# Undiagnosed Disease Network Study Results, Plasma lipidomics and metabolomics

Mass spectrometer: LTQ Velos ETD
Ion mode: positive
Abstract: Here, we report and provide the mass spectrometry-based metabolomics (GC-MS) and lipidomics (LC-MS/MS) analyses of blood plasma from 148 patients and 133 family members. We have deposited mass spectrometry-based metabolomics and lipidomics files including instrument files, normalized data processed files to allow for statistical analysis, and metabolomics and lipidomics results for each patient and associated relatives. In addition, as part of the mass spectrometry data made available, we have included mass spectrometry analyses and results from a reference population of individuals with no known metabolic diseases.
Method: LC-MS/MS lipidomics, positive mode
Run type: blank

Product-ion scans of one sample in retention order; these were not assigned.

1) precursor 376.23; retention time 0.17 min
mz,intensity
359.087,100
341.109,27
331.315,4
316.329,4
313.255,5
299.161,7
246.220,4
171.094,4
169.035,5
157.073,37
125.131,4
115.052,4
113.145,7
99.056,25

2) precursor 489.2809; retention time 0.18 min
mz,intensity
480.827,87
472.227,100
471.259,94
454.327,15
445.330,13
444.404,12
431.334,13
429.258,14
401.128,27
373.070,11
359.209,34
341.022,11
329.242,16
282.955,27

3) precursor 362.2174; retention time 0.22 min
mz,intensity
345.172,100
344.358,26
327.224,8
317.245,8
157.087,9
141.043,7
139.086,7
123.117,6
115.147,5
113.136,13
111.073,6
101.139,10
99.071,16
97.121,13

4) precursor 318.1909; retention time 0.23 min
mz,intensity
301.130,100
300.354,13
283.059,14
243.008,8
169.141,13
157.012,36
127.129,6
123.106,6
115.148,7
113.051,8
109.061,8
101.125,9
99.035,20
97.048,16

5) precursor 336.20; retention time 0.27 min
mz,intensity
318.209,100
206.862,41
206.836,48
164.107,59
137.097,42
123.081,94
115.075,63
113.059,61
101.059,59
97.065,62

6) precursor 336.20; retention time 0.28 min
mz,intensity
319.154,62
318.213,100
301.199,9
300.327,14
290.353,7
278.124,8
276.271,10
273.144,9
248.092,8
221.804,9
169.125,7
155.148,8
123.145,9
96.999,10

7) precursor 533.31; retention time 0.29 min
mz,intensity
492.882,21
474.871,100
473.875,6
433.867,5
431.851,8
415.858,13
359.921,3
347.922,25
322.915,10
317.913,7
304.903,10
300.909,7
288.910,13
255.122,3

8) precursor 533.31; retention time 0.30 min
mz,intensity
527.642,21
524.869,90
516.361,72
515.294,100
498.353,29
489.103,20
474.977,61
473.685,68
459.288,17
457.339,18
445.344,17
415.780,26
403.318,40
343.281,19

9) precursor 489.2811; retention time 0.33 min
mz,intensity
480.740,92
480.094,10
472.351,95
471.153,100
454.243,24
453.356,15
431.176,11
429.121,19
401.192,26
359.251,27
329.222,10
283.115,13
255.185,10
211.109,12

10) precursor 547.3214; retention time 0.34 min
mz,intensity
547.314,100
530.256,42
529.340,60
528.717,16
512.301,18
511.316,13
503.226,8
489.260,14
487.275,18
471.265,10
459.267,11
453.122,9
427.114,12
417.230,33

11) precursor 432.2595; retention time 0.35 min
mz,intensity
416.228,100
415.274,56
414.270,5
398.136,13
397.353,12
389.290,7
387.450,10
382.336,7
375.298,7
373.253,12
345.269,8
313.155,7
303.274,6
99.137,6

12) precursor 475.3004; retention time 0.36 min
mz,intensity
459.310,100
457.560,3
441.192,23
431.343,4
425.323,5
416.342,6
413.207,6
399.090,8
346.239,12
157.153,7
137.121,4
122.991,5
113.098,5
111.146,4

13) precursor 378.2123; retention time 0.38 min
mz,intensity
361.222,100
360.373,52
343.150,35
287.268,19
248.071,44
157.089,48
142.147,19
141.185,28
123.119,19
115.116,30
113.095,43
111.136,31
99.125,67
97.129,50

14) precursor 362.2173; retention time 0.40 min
mz,intensity
345.213,100
344.262,20
327.228,14
302.263,5
232.185,11
215.155,5
157.101,12
141.181,7
123.142,9
113.053,15
111.127,8
101.089,10
99.060,18
95.120,8

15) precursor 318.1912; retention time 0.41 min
mz,intensity
301.193,100
300.242,16
283.207,7
243.085,6
169.117,8
157.039,37
126.994,4
125.089,6
115.064,5
113.102,7
111.152,5
109.129,6
99.041,20
97.094,13

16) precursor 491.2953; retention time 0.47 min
mz,intensity
475.343,100
474.486,84
457.196,51
456.233,15
432.092,43
429.123,18
415.230,22
362.166,68
157.151,21
139.003,16
137.026,14
123.096,29
113.090,21
111.053,20

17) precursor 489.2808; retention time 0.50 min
mz,intensity
480.823,100
472.267,84
471.281,95
454.257,27
445.446,14
444.296,14
431.229,20
429.110,25
415.124,16
401.175,18
391.015,12
359.176,19
285.168,16
255.068,13

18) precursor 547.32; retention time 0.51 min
mz,intensity
530.326,70
529.245,100
512.316,26
511.367,16
503.333,14
489.280,19
487.156,27
484.412,12
459.230,21
449.136,10
427.249,10
417.228,59
374.137,11
343.269,13

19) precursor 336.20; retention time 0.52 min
mz,intensity
319.221,58
318.239,100
301.134,9
300.188,19
294.167,10
292.332,12
285.129,9
276.228,19
222.118,13
206.219,10
123.027,16
115.048,14
99.014,11
97.080,10

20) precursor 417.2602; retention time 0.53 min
mz,intensity
401.221,100
400.189,19
383.180,25
373.298,9
358.240,5
355.289,7
341.143,13
213.162,5
169.155,5
157.050,9
123.137,6
113.073,6
99.067,10
97.079,4

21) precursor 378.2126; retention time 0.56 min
mz,intensity
361.215,100
360.431,80
248.185,46
159.008,17
157.151,43
155.130,20
141.078,22
123.095,28
115.043,61
113.057,52
111.145,29
101.106,36
99.034,72
97.090,47

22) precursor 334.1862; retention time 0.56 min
mz,intensity
317.163,100
316.306,21
183.136,11
171.116,33
169.149,28
167.191,17
156.981,17
149.079,15
123.014,12
113.094,22
109.114,16
101.037,33
99.068,11
97.062,20

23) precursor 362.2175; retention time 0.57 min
mz,intensity
345.158,100
344.175,21
327.157,12
317.283,9
302.267,6
181.141,6
157.127,17
123.103,7
115.148,7
113.127,18
111.052,7
101.077,12
99.060,21
97.119,15

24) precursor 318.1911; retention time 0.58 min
mz,intensity
301.037,100
283.157,8
243.182,6
183.173,4
169.129,9
157.010,29
125.090,5
123.070,4
115.054,6
113.083,6
109.090,7
99.026,20
97.032,12
95.060,5

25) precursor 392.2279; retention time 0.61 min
mz,intensity
375.184,100
374.283,50
357.091,26
329.164,11
169.134,9
157.171,22
127.101,9
123.103,10
115.140,12
113.061,23
111.088,9
101.141,10
99.130,17
97.070,18

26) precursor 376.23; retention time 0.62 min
mz,intensity
359.151,100
358.255,10
341.241,30
331.028,6
313.156,6
299.170,5
169.041,7
157.068,40
123.120,7
113.023,9
111.113,6
101.112,5
99.025,28
97.033,10

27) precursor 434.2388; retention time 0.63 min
mz,intensity
417.195,100
416.270,28
399.221,23
389.321,9
371.190,7
357.169,10
304.147,8
157.089,10
123.099,10
115.021,7
113.076,12
111.136,7
99.023,15
97.096,10

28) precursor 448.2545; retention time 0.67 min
mz,intensity
431.254,100
430.441,35
413.133,31
385.214,14
371.244,15
318.182,41
204.159,14
169.062,29
157.090,13
141.060,12
123.079,13
115.098,14
99.037,17
97.036,18

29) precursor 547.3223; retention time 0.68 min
mz,intensity
547.330,100
530.205,51
529.152,65
512.282,17
511.341,10
489.273,14
487.155,19
471.193,9
459.363,8
443.224,8
427.266,9
417.227,37
329.219,8
122.995,8

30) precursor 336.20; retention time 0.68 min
mz,intensity
318.208,97
318.170,78
317.011,37
300.197,36
230.237,44
222.149,48
164.108,47
138.092,43
137.056,35
123.080,75
101.059,55
99.044,60
97.065,100
